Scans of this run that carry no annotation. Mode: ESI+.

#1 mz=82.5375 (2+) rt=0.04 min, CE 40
strong (>30%): 62.0243 71.0295
medium (5-30%): 55.0547 62.5249 63.0228 71.5301 72.0281 100.0244
weak (<5%): 80.0346

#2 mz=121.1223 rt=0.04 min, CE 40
strong (>30%): 58.9563 65.0388 93.0700 103.0536 107.0722

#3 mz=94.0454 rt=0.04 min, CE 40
strong (>30%): 62.0243 71.0295
medium (5-30%): 67.0545 72.0283 82.0140
weak (<5%): 63.0228 80.0350

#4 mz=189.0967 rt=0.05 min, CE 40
strong (>30%): 68.9826 86.9931 105.0034 147.0498
medium (5-30%): 69.9832 87.9938 106.0046 148.0512 165.0602
weak (<5%): 107.0019 123.0128 129.0392 147.0242

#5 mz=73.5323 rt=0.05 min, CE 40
strong (>30%): 55.0548 62.0243 71.0295
medium (5-30%): 55.0182 56.0499 56.0580 57.0342 61.0109 62.9901 71.5303 72.0283
weak (<5%): 53.0391 55.9346 58.0416 62.5250 63.0232

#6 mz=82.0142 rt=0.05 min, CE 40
strong (>30%): 62.0243 71.0295
medium (5-30%): 55.0548 82.0141
weak (<5%): 56.9654 80.0347

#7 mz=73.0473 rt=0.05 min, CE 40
strong (>30%): 55.0548 62.0244 71.0296 73.0473
medium (5-30%): 56.0499 61.0109 62.9900 71.5300
weak (<5%): 55.0186 57.0336

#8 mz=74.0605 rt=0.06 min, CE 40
strong (>30%): 71.0296 74.0604
medium (5-30%): 57.0340 62.0243 71.5301
weak (<5%): 56.0500 56.7138 56.9653 58.0294 62.5257 63.0233 72.0283

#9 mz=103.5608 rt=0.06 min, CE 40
strong (>30%): 71.0295 100.0247
medium (5-30%): 58.0658 62.0240 62.9899 72.0286 82.0145 84.9599

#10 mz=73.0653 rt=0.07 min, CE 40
strong (>30%): 55.0547 62.0242 71.0295 73.0651
medium (5-30%): 55.0183 56.0501 56.0582 57.0340 61.0110 62.5253 62.9901 71.5302
weak (<5%): 53.0390 57.1237 58.0417 64.6275

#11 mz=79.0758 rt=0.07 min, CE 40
strong (>30%): 53.0391 63.9983
medium (5-30%): 51.0235 53.0028 56.9653 60.9869 61.0111 77.0385

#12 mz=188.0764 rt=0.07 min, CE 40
strong (>30%): 68.9826 86.9930 105.0033 147.0502
medium (5-30%): 123.0142 128.0186 165.0596
weak (<5%): 82.0139 110.0081 129.0397 146.0308

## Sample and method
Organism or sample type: Homo sapiens
Instrument: Thermo Orbitrap Exploris 120
Material: whole blood
Method: positive ion mode, C18
Sample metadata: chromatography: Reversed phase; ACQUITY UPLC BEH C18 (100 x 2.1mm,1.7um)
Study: Metabolomics characterization of blood samples from patients with maple syrup urine disease (MSUD) in comparison to healthy controls
